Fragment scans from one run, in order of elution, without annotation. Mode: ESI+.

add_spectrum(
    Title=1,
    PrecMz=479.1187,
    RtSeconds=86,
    mzs=[125.0345, 167.0492, 207.0589, 217.0215, 220.0494, 225.0585, 235.0327, 236.0640, 242.0458, 243.0698, 255.0395, 273.0519, 281.0645, 326.0652],
    intensities=[321, 389, 243, 211, 329, 211, 276, 999, 264, 300, 239, 436, 222, 239]
)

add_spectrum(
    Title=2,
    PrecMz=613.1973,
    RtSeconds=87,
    mzs=[125.0339, 143.0474, 157.0633, 165.0329, 167.0486, 197.0614, 199.0777, 211.0416, 225.0587, 226.0621, 229.0538, 243.0705, 244.0744, 261.0823],
    intensities=[257, 55, 446, 186, 79, 128, 69, 142, 520, 68, 144, 999, 132, 280]
)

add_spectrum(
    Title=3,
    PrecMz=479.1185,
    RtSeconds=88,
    mzs=[125.0349, 167.0480, 207.0597, 217.0212, 220.0492, 235.0321, 236.0646, 242.0475, 243.0703, 255.0381, 273.0506, 281.0653, 291.0626, 326.0632],
    intensities=[258, 408, 331, 332, 382, 267, 999, 260, 230, 402, 658, 389, 229, 244]
)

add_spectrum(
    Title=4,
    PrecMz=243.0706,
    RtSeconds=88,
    mzs=[79.0228, 84.9980, 95.0208, 123.0180, 125.0341, 126.0383, 137.0359, 141.0304, 157.0635, 165.0345],
    intensities=[43, 129, 139, 532, 999, 61, 55, 117, 130, 65]
)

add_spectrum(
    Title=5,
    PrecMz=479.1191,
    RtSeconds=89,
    mzs=[125.0353, 167.0486, 207.0594, 217.0211, 220.0498, 235.0324, 236.0637, 242.0455, 255.0378, 258.0614, 272.0571, 273.0509, 281.0670, 326.0620],
    intensities=[318, 347, 511, 499, 380, 535, 999, 414, 306, 262, 240, 635, 270, 293]
)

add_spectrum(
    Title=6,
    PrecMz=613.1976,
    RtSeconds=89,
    mzs=[125.0340, 157.0636, 165.0336, 167.0482, 193.0295, 197.0624, 199.0768, 211.0430, 225.0591, 226.0631, 229.0528, 243.0704, 244.0749, 261.0820],
    intensities=[244, 334, 141, 60, 66, 92, 64, 150, 428, 52, 142, 999, 133, 236]
)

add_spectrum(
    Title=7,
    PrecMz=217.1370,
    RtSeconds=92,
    mzs=[81.0388, 84.0143, 88.0808, 109.0381, 115.0271, 117.0365, 130.0254, 130.9756, 143.0522, 144.0570, 145.0390, 145.0775, 200.1096, 201.1138],
    intensities=[71, 999, 130, 70, 77, 67, 335, 97, 89, 273, 107, 69, 729, 125]
)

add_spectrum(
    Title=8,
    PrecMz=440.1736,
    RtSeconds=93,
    mzs=[132.0780, 137.0018, 158.9844, 168.1269, 199.0088, 217.0200, 231.0403, 235.0321, 237.0926, 239.0690, 304.1501, 305.0466, 305.1545, 440.1721],
    intensities=[68, 52, 111, 163, 64, 84, 62, 72, 42, 42, 999, 42, 183, 881]
)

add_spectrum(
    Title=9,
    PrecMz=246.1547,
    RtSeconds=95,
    mzs=[84.9983, 129.0510, 139.0530, 144.0778, 145.0797, 146.0086, 161.0382, 164.0085, 167.0481, 187.0771, 198.0955, 246.1537],
    intensities=[999, 82, 51, 138, 66, 41, 61, 40, 48, 45, 58, 124]
)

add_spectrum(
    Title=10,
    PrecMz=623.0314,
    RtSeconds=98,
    mzs=[289.9302, 331.9422, 351.9505, 393.9629, 413.9702, 415.9648, 455.9810, 457.9770, 475.9902, 477.9852, 540.0041, 541.0049, 558.0146, 623.0316],
    intensities=[53, 68, 47, 143, 104, 95, 122, 44, 172, 350, 756, 79, 224, 999]
)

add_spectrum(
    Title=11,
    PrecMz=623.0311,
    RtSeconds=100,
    mzs=[269.9227, 289.9293, 331.9433, 351.9524, 393.9618, 413.9705, 415.9663, 455.9837, 475.9893, 477.9844, 540.0034, 541.0028, 558.0151, 623.0310],
    intensities=[47, 47, 89, 75, 165, 103, 102, 164, 146, 279, 846, 88, 276, 999]
)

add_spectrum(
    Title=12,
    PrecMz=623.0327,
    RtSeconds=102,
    mzs=[289.9303, 331.9434, 351.9493, 353.9461, 393.9643, 413.9696, 415.9678, 455.9820, 475.9907, 477.9851, 540.0035, 541.0067, 558.0148, 623.0319],
    intensities=[53, 81, 72, 51, 186, 96, 118, 195, 204, 373, 937, 109, 279, 999]
)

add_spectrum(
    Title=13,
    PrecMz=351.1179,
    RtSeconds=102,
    mzs=[135.0571, 149.0377, 151.0512, 163.0534, 177.0351, 191.0507, 195.0472, 205.0656, 209.0614, 219.0480, 233.0644, 237.0596, 251.0763, 269.0891],
    intensities=[232, 271, 200, 554, 809, 999, 223, 232, 325, 543, 449, 308, 473, 226]
)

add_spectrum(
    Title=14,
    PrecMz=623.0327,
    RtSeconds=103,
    mzs=[289.9322, 331.9437, 351.9507, 393.9641, 413.9691, 415.9657, 455.9818, 457.9806, 475.9916, 477.9865, 540.0040, 541.0073, 558.0138, 623.0316],
    intensities=[67, 86, 65, 158, 103, 114, 175, 42, 162, 310, 816, 88, 291, 999]
)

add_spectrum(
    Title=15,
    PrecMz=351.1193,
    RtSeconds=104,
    mzs=[137.0725, 147.0562, 149.0364, 163.0542, 177.0342, 181.0632, 191.0501, 195.0464, 205.0668, 209.0622, 219.0477, 223.0779, 233.0631, 251.0758],
    intensities=[164, 176, 335, 239, 643, 164, 999, 190, 264, 267, 298, 172, 312, 516]
)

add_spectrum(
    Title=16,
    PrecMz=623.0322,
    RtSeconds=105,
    mzs=[289.9313, 331.9438, 351.9511, 393.9627, 413.9701, 415.9650, 455.9828, 457.9780, 475.9897, 477.9841, 540.0048, 541.0074, 558.0160, 623.0319],
    intensities=[43, 95, 64, 160, 109, 124, 139, 46, 175, 296, 860, 93, 271, 999]
)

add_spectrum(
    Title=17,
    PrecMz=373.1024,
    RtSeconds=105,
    mzs=[116.0443, 144.0414, 161.0717, 191.0141, 239.1095, 241.0882, 265.0873, 283.1043, 311.0990, 312.0985, 323.0637, 327.0873, 355.0919, 373.1027],
    intensities=[63, 66, 71, 50, 223, 58, 64, 192, 59, 59, 55, 60, 145, 999]
)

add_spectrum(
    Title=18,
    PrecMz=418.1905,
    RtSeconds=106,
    mzs=[136.9991, 138.0025, 194.0620, 195.0654, 208.0778, 265.1420, 282.1673, 418.1909],
    intensities=[560, 41, 999, 133, 110, 72, 153, 246]
)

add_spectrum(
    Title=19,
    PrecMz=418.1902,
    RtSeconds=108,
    mzs=[136.9989, 138.0023, 194.0616, 195.0655, 208.0787, 265.1398, 282.1684, 418.1893],
    intensities=[554, 72, 999, 120, 117, 66, 142, 217]
)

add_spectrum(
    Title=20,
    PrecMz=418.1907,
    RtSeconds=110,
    mzs=[136.9990, 138.0030, 194.0619, 195.0650, 208.0779, 265.1403, 282.1680, 418.1900],
    intensities=[567, 59, 999, 109, 92, 80, 155, 202]
)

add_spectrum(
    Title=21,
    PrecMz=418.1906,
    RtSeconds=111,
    mzs=[136.9993, 138.0026, 194.0616, 195.0664, 208.0799, 265.1408, 282.1683, 418.1900],
    intensities=[545, 63, 999, 121, 100, 94, 181, 225]
)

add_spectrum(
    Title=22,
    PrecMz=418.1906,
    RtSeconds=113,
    mzs=[136.9990, 194.0618, 195.0659, 208.0778, 265.1388, 282.1667, 418.1906],
    intensities=[470, 999, 104, 73, 78, 167, 218]
)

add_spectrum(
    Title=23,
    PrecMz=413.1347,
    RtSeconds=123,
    mzs=[120.0419, 136.0378, 136.9988, 137.0402, 162.0192, 163.0190, 281.0859],
    intensities=[51, 999, 190, 91, 733, 53, 285]
)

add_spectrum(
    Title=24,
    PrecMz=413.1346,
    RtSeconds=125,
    mzs=[136.0370, 136.9987, 137.0395, 162.0191, 163.0218, 281.0858],
    intensities=[999, 45, 117, 624, 82, 406]
)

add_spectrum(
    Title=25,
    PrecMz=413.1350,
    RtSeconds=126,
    mzs=[120.0408, 136.0372, 136.9986, 137.0402, 162.0189, 163.0207, 281.0850],
    intensities=[47, 999, 82, 86, 658, 59, 333]
)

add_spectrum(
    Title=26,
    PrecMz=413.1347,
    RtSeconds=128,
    mzs=[120.0400, 136.0371, 136.9996, 137.0409, 162.0191, 163.0228, 194.0615, 271.0089, 281.0843, 282.0887],
    intensities=[50, 999, 200, 107, 774, 70, 152, 42, 286, 52]
)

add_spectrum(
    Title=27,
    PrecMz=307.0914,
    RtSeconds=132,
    mzs=[123.0179, 125.0337, 126.0397, 137.0360, 141.0310, 143.0464, 157.0634, 165.0329, 167.0480, 169.0285, 179.0505, 183.0450, 193.0294, 211.0420],
    intensities=[590, 999, 85, 156, 205, 542, 292, 537, 66, 91, 73, 106, 123, 115]
)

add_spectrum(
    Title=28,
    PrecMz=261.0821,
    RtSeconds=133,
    mzs=[91.0254, 95.0214, 97.0365, 120.0557, 123.0175, 125.0335, 135.0579, 137.0369, 141.0311, 143.0435, 151.0155, 157.0606, 165.0322, 169.0267],
    intensities=[59, 105, 57, 113, 609, 999, 97, 81, 137, 85, 204, 194, 270, 81]
)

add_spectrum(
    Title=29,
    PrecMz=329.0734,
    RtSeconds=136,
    mzs=[95.0557, 120.0547, 121.0583, 125.0331, 179.0170, 207.0462, 215.0426, 239.0733, 241.0254, 249.0460, 283.0656, 297.0432, 311.0604, 329.0714],
    intensities=[60, 925, 109, 118, 93, 266, 75, 467, 86, 94, 123, 84, 131, 999]
)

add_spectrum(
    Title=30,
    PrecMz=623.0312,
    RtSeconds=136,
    mzs=[289.9300, 331.9436, 351.9487, 393.9646, 413.9703, 415.9681, 455.9834, 457.9753, 475.9892, 477.9847, 540.0040, 541.0061, 558.0151, 623.0325],
    intensities=[45, 73, 66, 162, 99, 94, 169, 46, 167, 300, 889, 85, 261, 999]
)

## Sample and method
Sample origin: Turbinellus floccosus
Mass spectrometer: impact HD
Extract: methanol
Setting: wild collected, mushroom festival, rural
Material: mushroom fruiting body tissue
Project: Mount Pisgah Mushrooms 2019 Samples
